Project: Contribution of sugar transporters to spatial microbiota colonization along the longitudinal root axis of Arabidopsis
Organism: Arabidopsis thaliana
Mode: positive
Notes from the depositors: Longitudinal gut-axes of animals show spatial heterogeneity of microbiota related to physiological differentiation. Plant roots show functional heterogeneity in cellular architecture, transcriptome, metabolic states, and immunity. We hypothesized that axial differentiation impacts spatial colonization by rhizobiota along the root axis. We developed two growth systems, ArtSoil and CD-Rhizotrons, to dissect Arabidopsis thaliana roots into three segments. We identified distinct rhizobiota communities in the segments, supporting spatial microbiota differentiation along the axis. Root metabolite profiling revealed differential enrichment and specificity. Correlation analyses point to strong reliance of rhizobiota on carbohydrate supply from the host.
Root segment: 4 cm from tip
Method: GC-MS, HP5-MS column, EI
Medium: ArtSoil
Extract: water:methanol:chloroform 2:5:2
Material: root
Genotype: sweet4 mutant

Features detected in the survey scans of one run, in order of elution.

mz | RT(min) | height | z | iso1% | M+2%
102.0 | 5.15 | 4.6e3 | - | - | -
100.0 | 5.16 | 1.3e4 | - | - | -
94.5 | 5.16 | 1.0e4 | - | - | -
138.0 | 5.16 | 1.0e4 | - | - | -
81.0 | 5.16 | 6.4e3 | - | - | -
156.0 | 5.16 | 4.6e3 | - | - | -
121.0 | 5.16 | 3.7e3 | 1 | 16 | -
139.0 | 5.16 | 3.5e3 | - | - | -
142.0 | 5.16 | 2.3e3 | - | - | -
158.0 | 5.16 | 2.3e3 | - | - | -
192.0 | 5.16 | 1.4e4 | 1 | 21 | 10
166.0 | 5.16 | 1.0e4 | 1 | 12 | 6
99.0 | 5.16 | 1.0e4 | - | - | -
162.0 | 5.16 | 1.0e4 | - | - | -
137.0 | 5.16 | 9.2e3 | - | - | -
157.0 | 5.16 | 8.4e3 | - | - | -
141.0 | 5.16 | 8.3e3 | - | - | -
208.0 | 5.16 | 7.0e3 | - | - | -
115.0 | 5.16 | 5.5e3 | - | - | -
111.0 | 5.16 | 5.2e3 | - | - | -
114.0 | 5.16 | 3.1e3 | - | - | -
209.0 | 5.16 | 1.9e3 | - | - | -
122.9 | 5.16 | 1.7e3 | - | - | -
98.1 | 5.18 | 9.1e3 | - | - | -
221.0 | 5.22 | 1.8e3 | - | - | -
173.1 | 5.26 | 4.1e3 | 1 | 15 | -
117.0 | 5.27 | 1.2e4 | - | - | -
191.0 | 5.27 | 1.5e4 | 1 | 20 | 10
178.0 | 5.28 | 1.7e3 | - | - | -
99.1 | 5.29 | 4.3e3 | - | - | -
85.1 | 5.30 | 1.7e4 | - | - | -
189.0 | 5.32 | 2.1e3 | - | - | -
204.0 | 5.33 | 4.8e3 | - | - | -
159.1 | 5.33 | 1.0e4 | 1 | 21 | -
129.0 | 5.33 | 1.8e3 | - | - | -
140.0 | 5.34 | 1.4e4 | 1 | 11 | -
120.0 | 5.34 | 1.1e4 | - | - | -
116.0 | 5.34 | 2.4e3 | - | - | -
220.1 | 5.34 | 2.8e3 | - | - | -
198.0 | 5.34 | 2.3e3 | - | - | -
119.0 | 5.37 | 1.7e4 | - | - | -
104.0 | 5.37 | 1.4e4 | - | - | -
123.0 | 5.37 | 1.2e4 | - | - | -
216.1 | 5.37 | 1.1e4 | 1 | 20 | 8
156.0 | 5.37 | 1.1e4 | - | - | -
125.0 | 5.37 | 1.0e4 | - | - | -
137.0 | 5.37 | 8.8e3 | 1 | 17 | -
96.0 | 5.37 | 7.0e3 | - | - | -
87.0 | 5.37 | 6.8e3 | - | - | -
105.0 | 5.37 | 6.8e3 | - | - | -
231.0 | 5.37 | 6.0e3 | 1 | 14 | 6
124.0 | 5.37 | 4.4e3 | - | - | -
111.0 | 5.37 | 3.9e3 | - | - | -
102.0 | 5.37 | 3.8e3 | - | - | -
181.0 | 5.37 | 2.6e3 | 1 | 19 | -
121.0 | 5.37 | 2.1e3 | - | - | -
177.1 | 5.38 | 1.3e4 | 1 | 17 | 10
117.0 | 5.38 | 8.3e3 | - | - | -
61.0 | 5.38 | 7.3e3 | - | - | -
115.0 | 5.39 | 4.6e3 | - | - | -
133.0 | 5.40 | 1.5e4 | - | - | -
101.0 | 5.40 | 4.5e3 | - | - | -
265.0 | 5.41 | 1.3e4 | 1 | 25 | 19
207.0 | 5.41 | 1.3e4 | 1 | 24 | 13
175.0 | 5.41 | 1.0e4 | 1 | 21 | -
189.0 | 5.41 | 6.4e3 | 1 | 22 | -
248.9 | 5.41 | 6.1e3 | 1 | 29 | -
159.1 | 5.41 | 5.4e3 | - | - | -
177.0 | 5.41 | 3.1e3 | - | - | -
251.0 | 5.41 | 2.8e3 | 1 | 26 | 23
205.0 | 5.42 | 1.4e4 | 1 | 23 | -
262.1 | 5.42 | 8.7e3 | - | - | -
174.0 | 5.42 | 2.2e3 | - | - | -
140.0 | 5.42 | 2.4e3 | - | - | -
160.0 | 5.42 | 1.0e4 | 1 | 18 | 8
146.1 | 5.44 | 7.3e3 | - | - | -
93.0 | 5.45 | 1.1e4 | 1 | 9 | -
61.0 | 5.45 | 7.3e3 | - | - | -
198.0 | 5.46 | 2.4e3 | - | - | -
144.0 | 5.46 | 2.3e3 | - | - | -
89.0 | 5.48 | 6.3e3 | - | - | -
121.1 | 5.51 | 5.0e3 | 1 | 15 | -
120.0 | 5.51 | 2.6e3 | - | - | -
84.1 | 5.52 | 1.5e4 | - | - | -
112.1 | 5.52 | 4.8e3 | - | - | -
142.1 | 5.52 | 1.2e4 | - | - | -
99.1 | 5.52 | 1.2e4 | - | - | -
98.1 | 5.52 | 1.0e4 | - | - | -
81.0 | 5.53 | 5.9e3 | - | - | -
155.0 | 5.53 | 5.8e3 | - | - | -
235.0 | 5.53 | 2.7e3 | 1 | 23 | 14
161.0 | 5.54 | 1.8e3 | - | - | -
117.0 | 5.55 | 1.4e4 | - | - | -
120.0 | 5.55 | 2.3e3 | - | - | -
83.0 | 5.57 | 3.0e3 | - | - | -
128.1 | 5.58 | 8.5e3 | - | - | -
116.0 | 5.62 | 3.4e3 | - | - | -
144.0 | 5.63 | 3.9e3 | - | - | -
157.0 | 5.64 | 2.8e3 | - | - | -
129.0 | 5.64 | 2.9e3 | - | - | -
264.9 | 5.64 | 2.6e3 | 1 | 31 | 28
99.1 | 5.67 | 4.0e3 | - | - | -
84.1 | 5.67 | 9.7e3 | - | - | -
98.1 | 5.67 | 6.6e3 | - | - | -
112.1 | 5.67 | 3.9e3 | - | - | -
156.1 | 5.67 | 1.8e3 | - | - | -
119.1 | 5.68 | 1.7e4 | 1 | 16 | 6
146.1 | 5.69 | 5.9e3 | - | - | -
84.1 | 5.73 | 7.7e3 | - | - | -
99.1 | 5.73 | 5.6e3 | - | - | -
163.0 | 5.74 | 2.6e3 | 1 | 15 | 20
154.9 | 5.74 | 2.2e3 | - | - | -
166.9 | 5.75 | 2.6e3 | - | - | -
208.0 | 5.75 | 1.9e3 | - | - | -
113.1 | 5.76 | 1.7e4 | 1 | 11 | -
112.1 | 5.76 | 1.0e4 | - | - | -
156.1 | 5.76 | 2.4e3 | - | - | -
141.1 | 5.76 | 2.1e3 | - | - | -
146.1 | 5.79 | 5.6e3 | - | - | -
87.0 | 5.80 | 4.8e3 | - | - | -
99.1 | 5.81 | 6.9e3 | - | - | -
98.1 | 5.81 | 5.1e3 | - | - | -
129.1 | 5.81 | 4.0e3 | - | - | -
83.0 | 5.81 | 3.1e3 | - | - | -
190.1 | 5.83 | 3.2e3 | - | - | -
251.0 | 5.84 | 3.2e3 | - | - | -
146.0 | 5.85 | 4.7e3 | - | - | -
150.0 | 5.86 | 3.8e3 | - | - | -
151.0 | 5.86 | 1.7e3 | - | - | -
86.0 | 5.86 | 8.8e3 | - | - | -
160.0 | 5.87 | 5.7e3 | 1 | 16 | 11
142.0 | 5.87 | 2.3e3 | - | - | -
115.0 | 5.88 | 4.0e3 | - | - | -
129.1 | 5.88 | 2.3e3 | - | - | -
219.1 | 5.88 | 3.1e3 | 1 | 27 | -
120.0 | 5.94 | 2.1e3 | - | - | -
197.0 | 5.94 | 2.3e3 | 1 | 22 | -
122.0 | 5.95 | 8.8e3 | 1 | 15 | 13
136.0 | 5.95 | 7.4e3 | - | - | -
137.0 | 5.95 | 2.6e3 | - | - | -
92.0 | 5.95 | 1.9e3 | - | - | -
181.0 | 5.95 | 5.2e3 | 1 | 15 | -
68.0 | 5.95 | 1.7e3 | - | - | -
146.1 | 5.95 | 4.9e3 | - | - | -
112.0 | 5.95 | 3.1e3 | - | - | -
193.0 | 5.97 | 3.4e3 | 1 | 18 | 16
263.0 | 5.97 | 2.7e3 | - | - | -
191.0 | 5.97 | 1.0e4 | 1 | 20 | -
279.0 | 5.97 | 5.8e3 | - | - | -
246.9 | 5.97 | 3.3e3 | 1 | 26 | -
188.9 | 5.97 | 3.1e3 | - | - | -
280.0 | 5.97 | 2.2e3 | - | - | -
176.9 | 5.97 | 2.2e3 | - | - | -
265.0 | 5.97 | 2.0e3 | - | - | -
154.0 | 5.99 | 2.9e3 | - | - | -
113.1 | 6.00 | 5.4e3 | - | - | -
97.0 | 6.00 | 5.0e3 | - | - | -
115.0 | 6.00 | 4.7e3 | - | - | -
171.1 | 6.00 | 4.3e3 | 1 | 17 | 17
174.0 | 6.09 | 1.0e4 | 1 | 20 | 7
89.0 | 6.09 | 3.2e3 | - | - | -
115.0 | 6.09 | 3.6e3 | - | - | -
228.0 | 6.10 | 5.4e3 | 1 | 17 | -
128.1 | 6.11 | 5.8e3 | - | - | -
95.0 | 6.11 | 1.8e3 | - | - | -
97.1 | 6.11 | 5.5e3 | - | - | -
151.0 | 6.14 | 9.0e3 | 1 | 19 | 8
98.1 | 6.14 | 6.9e3 | - | - | -
166.1 | 6.14 | 2.5e3 | - | - | -
113.1 | 6.14 | 1.6e4 | 1 | 13 | -
99.1 | 6.14 | 8.8e3 | - | - | -
83.1 | 6.14 | 3.9e3 | - | - | -
170.1 | 6.14 | 3.0e3 | - | - | -
68.0 | 6.14 | 2.0e3 | - | - | -
155.1 | 6.15 | 2.1e3 | - | - | -
174.1 | 6.16 | 8.4e3 | - | - | -
175.0 | 6.16 | 2.0e3 | - | - | -
112.1 | 6.16 | 7.3e3 | - | - | -
189.0 | 6.17 | 6.7e3 | - | - | -
194.0 | 6.17 | 1.8e3 | - | - | -
279.1 | 6.17 | 1.2e4 | 1 | 29 | 25
193.0 | 6.17 | 6.8e3 | - | - | -
247.0 | 6.17 | 6.1e3 | 1 | 26 | -
263.0 | 6.17 | 4.1e3 | - | - | -
176.9 | 6.17 | 3.9e3 | - | - | -
265.0 | 6.17 | 3.8e3 | 1 | 26 | 23
140.1 | 6.17 | 3.5e3 | - | - | -
205.0 | 6.17 | 2.2e3 | - | - | -
248.9 | 6.17 | 2.2e3 | 1 | 19 | -
210.9 | 6.17 | 2.0e3 | - | - | -
146.1 | 6.17 | 4.4e3 | - | - | -
145.0 | 6.18 | 2.8e3 | - | - | -
187.1 | 6.18 | 5.7e3 | 1 | 16 | -
186.0 | 6.18 | 2.9e3 | - | - | -
104.0 | 6.18 | 2.8e3 | - | - | -
256.0 | 6.18 | 2.1e3 | 1 | 26 | -
84.1 | 6.21 | 7.3e3 | - | - | -
113.1 | 6.21 | 7.0e3 | - | - | -
112.1 | 6.21 | 3.9e3 | - | - | -
83.0 | 6.21 | 2.3e3 | - | - | -
99.1 | 6.21 | 4.0e3 | - | - | -
105.0 | 6.22 | 4.3e3 | - | - | -
101.0 | 6.22 | 1.5e4 | - | - | -
102.0 | 6.22 | 1.2e4 | - | - | -
129.0 | 6.22 | 1.1e4 | - | - | -
103.0 | 6.22 | 8.9e3 | - | - | -
87.0 | 6.22 | 8.4e3 | - | - | -
115.0 | 6.22 | 8.2e3 | - | - | -
132.0 | 6.22 | 7.7e3 | - | - | -
88.9 | 6.22 | 7.3e3 | - | - | -
203.0 | 6.22 | 7.3e3 | 1 | 25 | 14
61.0 | 6.22 | 6.9e3 | - | - | -
175.0 | 6.22 | 6.2e3 | 1 | 22 | 16
151.0 | 6.22 | 2.4e3 | - | - | -
94.0 | 6.22 | 2.4e3 | - | - | -
174.1 | 6.27 | 7.4e3 | 1 | 21 | 10
285.0 | 6.27 | 3.5e3 | 1 | 19 | 16
221.0 | 6.29 | 3.9e3 | 1 | 25 | 19
251.0 | 6.30 | 2.9e3 | 1 | 15 | -
197.0 | 6.30 | 2.7e3 | 1 | 22 | -
83.0 | 6.31 | 2.0e3 | - | - | -
117.0 | 6.32 | 1.1e4 | - | - | -
129.0 | 6.32 | 3.0e3 | - | - | -
105.0 | 6.35 | 5.3e3 | - | - | -
120.0 | 6.35 | 2.2e3 | - | - | -
177.0 | 6.37 | 1.1e4 | - | - | -
205.1 | 6.37 | 9.0e3 | 1 | 25 | -
133.0 | 6.37 | 8.1e3 | - | - | -
161.1 | 6.37 | 4.4e3 | - | - | -
178.0 | 6.37 | 2.6e3 | - | - | -
81.0 | 6.37 | 2.6e3 | - | - | -
207.0 | 6.38 | 6.7e3 | 1 | 24 | 19
281.0 | 6.39 | 2.3e3 | - | - | -
146.1 | 6.39 | 3.5e3 | - | - | -
173.1 | 6.44 | 4.1e3 | 1 | 19 | -
98.1 | 6.46 | 4.6e3 | - | - | -
83.1 | 6.46 | 4.3e3 | - | - | -
129.0 | 6.46 | 3.4e3 | - | - | -
201.1 | 6.46 | 1.2e4 | 1 | 17 | 6
117.0 | 6.46 | 7.4e3 | - | - | -
160.1 | 6.46 | 6.8e3 | 1 | 14 | 8
145.0 | 6.46 | 6.2e3 | - | - | -
144.0 | 6.46 | 3.7e3 | - | - | -
128.0 | 6.50 | 2.3e3 | - | - | -
146.1 | 6.50 | 8.6e3 | - | - | -
156.0 | 6.50 | 4.7e3 | - | - | -
174.0 | 6.50 | 3.9e3 | - | - | -
153.9 | 6.50 | 3.1e3 | - | - | -
119.9 | 6.52 | 1.9e3 | - | - | -
170.0 | 6.52 | 5.2e3 | 1 | 15 | 5
217.0 | 6.52 | 3.8e3 | 1 | 24 | 24
154.0 | 6.57 | 9.4e3 | 1 | 19 | 9
146.1 | 6.62 | 4.4e3 | - | - | -
145.0 | 6.62 | 1.1e4 | - | - | -
117.0 | 6.62 | 1.1e4 | - | - | -
159.0 | 6.62 | 1.1e4 | - | - | -
129.0 | 6.62 | 8.4e3 | - | - | -
187.1 | 6.62 | 7.3e3 | 1 | 17 | 7
115.1 | 6.62 | 6.8e3 | - | - | -
143.0 | 6.62 | 6.5e3 | - | - | -
160.1 | 6.62 | 5.0e3 | - | - | -
109.1 | 6.62 | 5.0e3 | - | - | -
111.1 | 6.62 | 4.4e3 | - | - | -
173.1 | 6.62 | 3.0e3 | - | - | -
67.0 | 6.62 | 3.0e3 | - | - | -
114.1 | 6.62 | 2.1e3 | - | - | -
144.0 | 6.62 | 2.0e3 | - | - | -
95.0 | 6.63 | 2.1e3 | - | - | -
113.1 | 6.63 | 1.4e4 | - | - | -
84.1 | 6.63 | 1.2e4 | - | - | -
99.1 | 6.63 | 4.7e3 | - | - | -
112.1 | 6.63 | 3.9e3 | - | - | -
70.1 | 6.64 | 1.3e4 | - | - | -
98.1 | 6.64 | 3.5e3 | - | - | -
170.1 | 6.64 | 1.8e3 | - | - | -
105.0 | 6.65 | 9.4e3 | - | - | -
136.0 | 6.65 | 5.3e3 | 1 | 14 | -
151.9 | 6.67 | 2.0e3 | - | - | -
244.0 | 6.67 | 9.7e3 | 1 | 18 | 9
152.0 | 6.67 | 2.2e3 | - | - | -
151.0 | 6.68 | 5.1e3 | - | - | -
112.1 | 6.68 | 4.1e3 | - | - | -
89.0 | 6.68 | 4.1e3 | - | - | -
61.0 | 6.68 | 3.7e3 | - | - | -
98.1 | 6.68 | 2.6e3 | - | - | -
83.1 | 6.68 | 2.8e3 | - | - | -
111.0 | 6.68 | 2.8e3 | - | - | -
191.0 | 6.69 | 4.2e3 | - | - | -
94.0 | 6.69 | 3.7e3 | - | - | -
101.2 | 6.69 | 3.2e3 | - | - | -
192.0 | 6.69 | 1.7e3 | - | - | -
190.1 | 6.69 | 1.3e4 | - | - | -
100.0 | 6.69 | 7.9e3 | - | - | -
218.1 | 6.69 | 7.4e3 | 1 | 20 | 10
128.0 | 6.69 | 3.8e3 | - | - | -
94.1 | 6.69 | 3.5e3 | - | - | -
101.9 | 6.69 | 2.5e3 | - | - | -
114.0 | 6.69 | 2.3e3 | - | - | -
71.1 | 6.70 | 1.6e4 | - | - | -
85.1 | 6.70 | 1.1e4 | - | - | -
84.1 | 6.70 | 5.0e3 | - | - | -
113.1 | 6.70 | 3.4e3 | - | - | -
204.0 | 6.70 | 2.5e3 | - | - | -
85.1 | 6.78 | 4.6e3 | - | - | -
142.0 | 6.82 | 3.7e3 | - | - | -
155.0 | 6.86 | 6.1e3 | - | - | -
240.0 | 6.86 | 6.0e3 | 1 | 19 | 10
225.1 | 6.86 | 5.6e3 | 1 | 26 | 18
88.0 | 6.86 | 3.6e3 | - | - | -
221.0 | 6.86 | 3.2e3 | - | - | -
278.1 | 6.86 | 3.1e3 | - | - | -
176.1 | 6.87 | 1.2e4 | - | - | -
332.0 | 6.87 | 3.8e3 | 1 | 34 | 16
177.0 | 6.87 | 2.8e3 | - | - | -
214.0 | 6.87 | 2.3e3 | - | - | -
105.0 | 6.87 | 5.6e3 | - | - | -
86.0 | 6.87 | 4.5e3 | - | - | -
100.0 | 6.87 | 3.4e3 | - | - | -
113.0 | 6.87 | 2.8e3 | - | - | -
80.1 | 6.88 | 7.1e3 | - | - | -
93.0 | 6.88 | 5.1e3 | - | - | -
101.1 | 6.88 | 4.6e3 | - | - | -
139.1 | 6.88 | 1.6e4 | - | - | -
82.1 | 6.88 | 1.6e4 | - | - | -
96.1 | 6.88 | 1.3e4 | - | - | -
124.1 | 6.88 | 1.2e4 | 1 | 15 | -
122.1 | 6.88 | 1.1e4 | - | - | -
81.0 | 6.88 | 9.3e3 | - | - | -
95.1 | 6.88 | 8.8e3 | - | - | -
138.1 | 6.88 | 8.7e3 | - | - | -
67.0 | 6.88 | 8.5e3 | - | - | -
123.1 | 6.88 | 8.2e3 | - | - | -
141.1 | 6.88 | 8.1e3 | - | - | -
94.1 | 6.88 | 7.3e3 | - | - | -
68.1 | 6.88 | 5.8e3 | - | - | -
111.1 | 6.88 | 4.6e3 | - | - | -
112.1 | 6.88 | 4.6e3 | - | - | -
108.1 | 6.88 | 4.5e3 | - | - | -
121.0 | 6.88 | 3.6e3 | - | - | -
140.1 | 6.88 | 3.2e3 | - | - | -
114.1 | 6.88 | 3.1e3 | - | - | -
109.1 | 6.88 | 3.0e3 | - | - | -
65.0 | 6.88 | 2.2e3 | - | - | -
207.0 | 6.92 | 6.2e3 | 1 | 21 | 20
265.0 | 6.92 | 4.7e3 | 1 | 23 | -
191.0 | 6.92 | 2.8e3 | 1 | 24 | -
325.1 | 6.92 | 1.1e4 | 1 | 35 | 20
248.9 | 6.92 | 3.0e3 | - | - | -
192.9 | 6.92 | 2.1e3 | - | - | -
266.9 | 6.92 | 2.1e3 | 1 | 29 | 13
228.0 | 6.93 | 4.2e3 | - | - | -
129.0 | 6.93 | 1.8e3 | - | - | -
81.0 | 6.94 | 1.0e4 | - | - | -
80.0 | 6.94 | 6.4e3 | - | - | -
65.0 | 6.94 | 2.1e3 | - | - | -
126.1 | 6.95 | 1.6e4 | - | - | -
139.1 | 6.95 | 1.6e4 | - | - | -
82.0 | 6.95 | 1.4e4 | - | - | -
96.1 | 6.95 | 1.3e4 | - | - | -
124.1 | 6.95 | 1.2e4 | 1 | 11 | -
67.0 | 6.95 | 9.6e3 | - | - | -
138.1 | 6.95 | 9.2e3 | - | - | -
122.1 | 6.95 | 8.5e3 | - | - | -
141.1 | 6.95 | 8.2e3 | - | - | -
95.0 | 6.95 | 8.0e3 | - | - | -
123.1 | 6.95 | 7.1e3 | - | - | -
111.1 | 6.95 | 5.9e3 | - | - | -
112.0 | 6.95 | 4.8e3 | - | - | -
108.0 | 6.95 | 4.7e3 | - | - | -
93.0 | 6.95 | 4.6e3 | - | - | -
105.0 | 6.95 | 4.0e3 | - | - | -
101.0 | 6.95 | 3.4e3 | - | - | -
140.1 | 6.95 | 3.2e3 | - | - | -
121.0 | 6.95 | 3.1e3 | - | - | -
94.1 | 6.95 | 6.6e3 | - | - | -
115.0 | 6.97 | 2.5e3 | - | - | -
251.1 | 6.98 | 1.1e4 | - | - | -
182.0 | 6.98 | 2.3e3 | - | - | -
113.0 | 6.98 | 7.8e3 | - | - | -
171.1 | 6.99 | 7.9e3 | 1 | 13 | -
212.1 | 6.99 | 6.0e3 | 1 | 24 | 9
109.0 | 6.99 | 4.5e3 | - | - | -
99.0 | 6.99 | 3.1e3 | - | - | -
195.0 | 6.99 | 2.9e3 | - | - | -
210.0 | 6.99 | 8.7e3 | - | - | -
68.1 | 6.99 | 7.4e3 | - | - | -
114.0 | 6.99 | 4.0e3 | - | - | -
220.1 | 6.99 | 3.6e3 | - | - | -
156.0 | 6.99 | 3.4e3 | - | - | -
120.0 | 6.99 | 2.9e3 | - | - | -
252.1 | 6.99 | 2.5e3 | - | - | -
161.0 | 6.99 | 2.2e3 | - | - | -
206.0 | 6.99 | 1.9e3 | - | - | -
143.0 | 7.00 | 5.0e3 | - | - | -
102.0 | 7.00 | 2.5e3 | - | - | -
190.0 | 7.01 | 4.2e3 | - | - | -
219.0 | 7.01 | 2.9e3 | - | - | -
175.0 | 7.01 | 1.8e3 | - | - | -
145.0 | 7.01 | 2.6e3 | - | - | -
173.0 | 7.02 | 2.9e3 | 1 | 17 | -
